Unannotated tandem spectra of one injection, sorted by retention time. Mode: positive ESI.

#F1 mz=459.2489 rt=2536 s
strong (>30%): 45.0455
medium (5-30%): 119.0871 361.0193 403.8235 440.8151
weak (<5%): 211.0942 272.0625 367.8036 414.9732 415.2638

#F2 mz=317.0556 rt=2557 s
strong (>30%): 213.0428 271.0484 299.0465 317.0554
medium (5-30%): 95.0587 138.0663 220.1086 243.0538 272.0547 300.0440

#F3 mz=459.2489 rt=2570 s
strong (>30%): 45.0457
medium (5-30%): 119.0869 245.1373 361.0170
weak (<5%): 81.0340 119.1059 135.0821 214.1454 221.0957 441.7961

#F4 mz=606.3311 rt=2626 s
strong (>30%): 251.1498 606.3289
medium (5-30%): 110.0723 166.0596 178.1380 234.1219 252.1429 437.2309 489.3254 549.7837

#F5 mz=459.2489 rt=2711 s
strong (>30%): 45.0449
medium (5-30%): 59.0592 119.0843
weak (<5%): 107.0829 120.0880 120.1091 135.0808

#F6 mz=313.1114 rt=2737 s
strong (>30%): 313.1104
medium (5-30%): 129.0618 136.0648 152.1051 154.0581 164.8723 175.1105 223.1126 255.1016 269.1144

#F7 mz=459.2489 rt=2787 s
strong (>30%): 45.0452
medium (5-30%): 70.0671 119.0854 399.7147 441.7948
weak (<5%): 268.1259 272.0609 281.1350 361.0263 362.3161

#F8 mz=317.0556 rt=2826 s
strong (>30%): 213.0442 271.0502 317.0567
medium (5-30%): 97.0638 107.0882 115.0885 236.1052 258.0424 299.0406
weak (<5%): 272.0487

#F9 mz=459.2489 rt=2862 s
strong (>30%): 45.0452
medium (5-30%): 59.0618 89.0591 102.0520 135.0799 197.0768 217.1165 263.9331 327.1909
weak (<5%): 113.0582

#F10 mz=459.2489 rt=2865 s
strong (>30%): 45.0452
medium (5-30%): 46.0496 116.0686 119.0871 129.0536 135.0769 205.1217 441.7913 442.2615
weak (<5%): 293.1693

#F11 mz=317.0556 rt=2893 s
strong (>30%): 271.0489 317.0545
medium (5-30%): 198.0895 213.0426 299.0417
weak (<5%): 81.0691 95.0567 255.0566 256.2632 257.0524

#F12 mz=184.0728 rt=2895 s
strong (>30%): 86.0965 124.9989 184.0708
medium (5-30%): 83.0501 98.9837 104.1061 109.9594 166.0627

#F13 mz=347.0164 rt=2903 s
strong (>30%): 187.0531 195.0183 303.0267
medium (5-30%): 113.1053 153.0117 188.0460 197.0359 243.0070 257.0193 259.0385

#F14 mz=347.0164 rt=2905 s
strong (>30%): 113.1073 187.0510 197.0356 303.0223 347.0175
medium (5-30%): 71.0680 141.9969 169.0057 188.0541 285.0134

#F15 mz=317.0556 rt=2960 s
strong (>30%): 271.0486 317.0555
medium (5-30%): 169.0533 213.0441 243.0560 299.0452
weak (<5%): 190.0969 218.0911 257.0243 272.0505

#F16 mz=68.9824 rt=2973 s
strong (>30%): 42.0337
medium (5-30%): 42.2363
weak (<5%): 42.0560

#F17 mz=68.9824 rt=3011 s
strong (>30%): 42.0347 43.0424
medium (5-30%): 42.1461

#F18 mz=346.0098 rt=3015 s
strong (>30%): 112.0977 113.1042 258.0284
medium (5-30%): 113.9971 140.0031 187.0532 199.0125 212.0229 243.0033 303.0266

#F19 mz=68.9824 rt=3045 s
strong (>30%): 42.0343
medium (5-30%): 41.0382

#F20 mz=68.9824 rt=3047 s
strong (>30%): 41.0387 42.0336
weak (<5%): 66.0970

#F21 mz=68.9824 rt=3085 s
strong (>30%): 42.0347

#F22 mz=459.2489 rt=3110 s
strong (>30%): 45.0456 119.0858
medium (5-30%): 74.0932 95.0801 123.0395 133.0844 135.0796 219.1685 282.9883 412.9770

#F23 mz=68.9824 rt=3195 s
strong (>30%): 41.0386 42.0337

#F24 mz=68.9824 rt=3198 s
strong (>30%): 42.0344

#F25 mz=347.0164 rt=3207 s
strong (>30%): 113.1073 187.0513 195.0200 197.0371 215.0467 303.0246 347.0178
medium (5-30%): 158.0085 257.0172 259.0342

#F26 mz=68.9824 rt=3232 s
strong (>30%): 41.0024 42.0347

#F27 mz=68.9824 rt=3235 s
strong (>30%): 41.0391 42.0345

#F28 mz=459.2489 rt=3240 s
strong (>30%): 45.0454 119.0846
medium (5-30%): 89.0592 416.2105
weak (<5%): 80.9476

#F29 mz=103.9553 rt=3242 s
strong (>30%): 45.0339 60.0813
medium (5-30%): 44.0498
weak (<5%): 45.0586

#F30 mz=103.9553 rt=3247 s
strong (>30%): 45.0338 45.0530 58.0659
medium (5-30%): 60.3981

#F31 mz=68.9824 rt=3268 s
strong (>30%): 42.0338

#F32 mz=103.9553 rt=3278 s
strong (>30%): 60.0800 72.0823
medium (5-30%): 58.0636 87.1043

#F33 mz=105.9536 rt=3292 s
strong (>30%): 77.0403 79.0542
medium (5-30%): 78.0419
weak (<5%): 77.0647 79.0804

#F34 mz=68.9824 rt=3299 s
strong (>30%): 42.0349
medium (5-30%): 41.0251

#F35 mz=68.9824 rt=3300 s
strong (>30%): 41.0394 42.0355
medium (5-30%): 42.3888
weak (<5%): 41.0707 42.0654

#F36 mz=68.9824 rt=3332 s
strong (>30%): 41.2846 42.0346
medium (5-30%): 40.9875
weak (<5%): 42.1121

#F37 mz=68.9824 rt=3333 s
strong (>30%): 40.9875 41.0386 42.0346
medium (5-30%): 42.1889 42.2468
weak (<5%): 41.0120

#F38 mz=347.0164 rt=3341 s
strong (>30%): 113.1058 187.0528 195.0218 197.0371 215.0494 285.0104
medium (5-30%): 112.0989 182.9824 285.2150 298.3149

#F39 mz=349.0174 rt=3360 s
strong (>30%): 171.0402 215.0320 261.0372 305.0260 349.0167
medium (5-30%): 161.9722 186.9989 189.0157 246.0134 259.0223

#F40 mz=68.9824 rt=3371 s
strong (>30%): 41.0394 42.0342 53.0384

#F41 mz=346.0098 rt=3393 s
strong (>30%): 112.0987 187.0526 243.0043 258.0294
medium (5-30%): 123.9898 140.0038 199.0132 212.0227 215.0423 303.0207

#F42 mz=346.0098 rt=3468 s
strong (>30%): 70.0653 112.0985 113.1060 187.0503 212.0235 243.0048 258.0278 302.0160 303.0287
medium (5-30%): 168.0340

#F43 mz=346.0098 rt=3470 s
strong (>30%): 112.0996 113.1077 168.0354 187.0540 198.0078 212.0251 243.0057 258.0305 258.0474 259.0386

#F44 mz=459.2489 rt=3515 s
strong (>30%): 45.0453 361.0167
medium (5-30%): 119.0836 259.2042 347.1697 362.1991 415.2078
weak (<5%): 214.1430 360.8249 362.0126

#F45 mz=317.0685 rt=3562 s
strong (>30%): 271.0497
medium (5-30%): 131.0852 169.0515 182.0415 213.0444 227.0711 243.0554 255.0644 259.0758 299.0450

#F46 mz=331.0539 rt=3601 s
strong (>30%): 109.0997 331.0511
medium (5-30%): 106.0846
weak (<5%): 329.2195

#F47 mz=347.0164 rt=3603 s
strong (>30%): 113.1073 187.0520 197.0364 303.0246
medium (5-30%): 112.0990 185.0350 195.0172 215.0479 259.0326 285.0166

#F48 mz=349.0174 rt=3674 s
strong (>30%): 133.0861 171.0421 215.0327 261.0361 305.0255 349.0129
medium (5-30%): 142.0129 162.0053 171.9869 331.2740

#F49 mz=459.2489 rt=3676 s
strong (>30%): 45.0453
medium (5-30%): 119.0851 129.1050 137.0988 260.1147 403.2344
weak (<5%): 120.0895 133.0628 259.0826 330.1487

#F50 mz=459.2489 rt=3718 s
strong (>30%): 45.0451
medium (5-30%): 69.0325 73.0380 119.0844 213.1089 409.9185
weak (<5%): 107.0854 290.1532 354.8126 399.9029

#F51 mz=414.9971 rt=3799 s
strong (>30%): 368.9907
medium (5-30%): 281.0105 308.9684 325.0009 369.9932 414.9969
weak (<5%): 119.0856 278.9966

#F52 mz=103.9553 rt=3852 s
strong (>30%): 59.0703 60.0819
medium (5-30%): 58.0652
weak (<5%): 60.1057

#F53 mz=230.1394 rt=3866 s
strong (>30%): 84.9591 124.0868 149.0801 230.1377
medium (5-30%): 43.0555 44.0459 148.0855 172.0851 189.1139 212.2396

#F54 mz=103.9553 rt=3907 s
strong (>30%): 60.0806 77.0401
medium (5-30%): 77.0708

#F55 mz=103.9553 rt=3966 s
strong (>30%): 45.0338 72.0806 77.0153

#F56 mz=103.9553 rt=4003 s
strong (>30%): 45.0342 58.0656

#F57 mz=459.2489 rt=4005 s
strong (>30%): 45.0452
medium (5-30%): 119.0834 198.9375 302.8898 384.9574 390.9368 395.9516
weak (<5%): 87.0434 123.0418 228.2193

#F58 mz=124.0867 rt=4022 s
strong (>30%): 42.0341 83.0596 124.0885
medium (5-30%): 107.0606 109.0351
weak (<5%): 66.0303

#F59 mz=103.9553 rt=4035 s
strong (>30%): 58.0664 62.9288

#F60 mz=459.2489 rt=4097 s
strong (>30%): 45.0454
medium (5-30%): 100.1120 119.0838 412.7640 418.8579
weak (<5%): 415.2111 443.3267

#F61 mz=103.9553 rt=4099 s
strong (>30%): 45.0579 46.0364 60.0806 77.0120

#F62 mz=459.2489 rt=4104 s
strong (>30%): 45.0448 119.0840
medium (5-30%): 121.0632 253.1466 298.8900 316.1726 400.1922
weak (<5%): 119.1126 301.0147

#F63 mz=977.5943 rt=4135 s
strong (>30%): 439.8024 932.6172 971.7228
medium (5-30%): 176.0996 594.2412
weak (<5%): 493.2697

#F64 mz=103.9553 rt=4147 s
strong (>30%): 45.0341 59.0749 72.0791
medium (5-30%): 75.9343

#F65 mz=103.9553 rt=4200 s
strong (>30%): 45.0336 77.0129 89.0747
medium (5-30%): 45.0547
weak (<5%): 89.1019

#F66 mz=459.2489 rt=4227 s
strong (>30%): 45.0455
medium (5-30%): 59.0606 69.0324 78.0447 100.1097 119.0846 135.0782 171.0794 412.9379 425.2050

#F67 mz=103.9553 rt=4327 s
strong (>30%): 60.0804
medium (5-30%): 58.0661

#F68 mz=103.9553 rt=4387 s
strong (>30%): 42.0346 58.0649 60.0815
medium (5-30%): 45.0331

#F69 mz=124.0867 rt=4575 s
strong (>30%): 83.0592 124.0853
medium (5-30%): 42.0337 43.0173 107.0603
weak (<5%): 83.0913

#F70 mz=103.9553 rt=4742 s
strong (>30%): 58.0660 60.0814

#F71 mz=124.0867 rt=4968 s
strong (>30%): 42.0346 83.0603 124.0884
medium (5-30%): 66.0333 94.0712 107.0575

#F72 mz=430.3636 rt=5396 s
strong (>30%): 45.0452
medium (5-30%): 69.0324 386.2136
weak (<5%): 247.2434

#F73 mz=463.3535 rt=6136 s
strong (>30%): 45.0454
medium (5-30%): 89.0599 114.0888 184.1648 205.0640 259.1427 341.0144 393.1874 420.1931
weak (<5%): 45.0689

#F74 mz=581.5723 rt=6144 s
strong (>30%): 45.0449 299.3054 537.5323
medium (5-30%): 196.1330 281.2926 282.2765 538.5380
weak (<5%): 109.0995 221.1396 370.2932

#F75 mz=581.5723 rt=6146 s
strong (>30%): 45.0456 537.5342
medium (5-30%): 58.0660 281.2925 282.2787 299.3067 300.3107 538.5367
weak (<5%): 519.5399 537.4642

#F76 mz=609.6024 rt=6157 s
strong (>30%): 565.5639
medium (5-30%): 45.0454 281.2893 282.2729 309.3261 355.0671 566.5735
weak (<5%): 310.3210 553.3029 566.0432

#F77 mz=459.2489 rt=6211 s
strong (>30%): 45.0448
medium (5-30%): 89.0587 119.0843 347.1790 415.2463
weak (<5%): 279.1203 362.3073 441.2887

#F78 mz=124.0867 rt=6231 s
strong (>30%): 42.0344 83.0602 124.0852
medium (5-30%): 41.0390 55.0550 107.0614

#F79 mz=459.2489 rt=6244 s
strong (>30%): 45.0450
medium (5-30%): 46.0491 74.0965 214.1400 255.1158
weak (<5%): 81.0707 135.1129 175.0274 224.1212 442.2076

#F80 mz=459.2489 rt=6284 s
strong (>30%): 45.0453
medium (5-30%): 100.1111 119.0848 135.0803 137.0528 285.1637 313.1951 316.1801 387.1190
weak (<5%): 415.2156

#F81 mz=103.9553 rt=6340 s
strong (>30%): 59.2058 77.0119
weak (<5%): 59.2351

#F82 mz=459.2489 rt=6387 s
strong (>30%): 45.0449 119.0850
medium (5-30%): 100.1099 120.0875 123.0807 253.0769 253.1330 293.1504 311.1753 331.0562

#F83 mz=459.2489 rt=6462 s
strong (>30%): 45.0452
medium (5-30%): 119.0848 135.0810 145.1001
weak (<5%): 81.0319 134.9118 218.2137 442.2180 459.2457

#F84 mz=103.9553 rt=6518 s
strong (>30%): 59.0728 77.0137 77.0403
medium (5-30%): 58.0653

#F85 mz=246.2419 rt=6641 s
strong (>30%): 124.0877 246.2401
medium (5-30%): 43.0183 43.0546 45.0341 55.0560 70.0646 88.0751 124.1102 228.2319

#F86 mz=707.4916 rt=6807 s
strong (>30%): 45.0455 707.4825
medium (5-30%): 111.0801 437.1954
weak (<5%): 139.9127 169.0873 595.8635 663.4570

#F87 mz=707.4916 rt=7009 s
strong (>30%): 45.0450
medium (5-30%): 109.1000 707.4958
weak (<5%): 627.5336

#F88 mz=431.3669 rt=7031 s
strong (>30%): 45.0452
medium (5-30%): 46.0485 89.0605 119.0840 133.0849
weak (<5%): 91.0733 123.1163 135.0813 177.1085 263.1311

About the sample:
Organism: Homo sapiens
MS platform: 6545 Q-TOF LC/MS
This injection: dose: 20 uL injection
Data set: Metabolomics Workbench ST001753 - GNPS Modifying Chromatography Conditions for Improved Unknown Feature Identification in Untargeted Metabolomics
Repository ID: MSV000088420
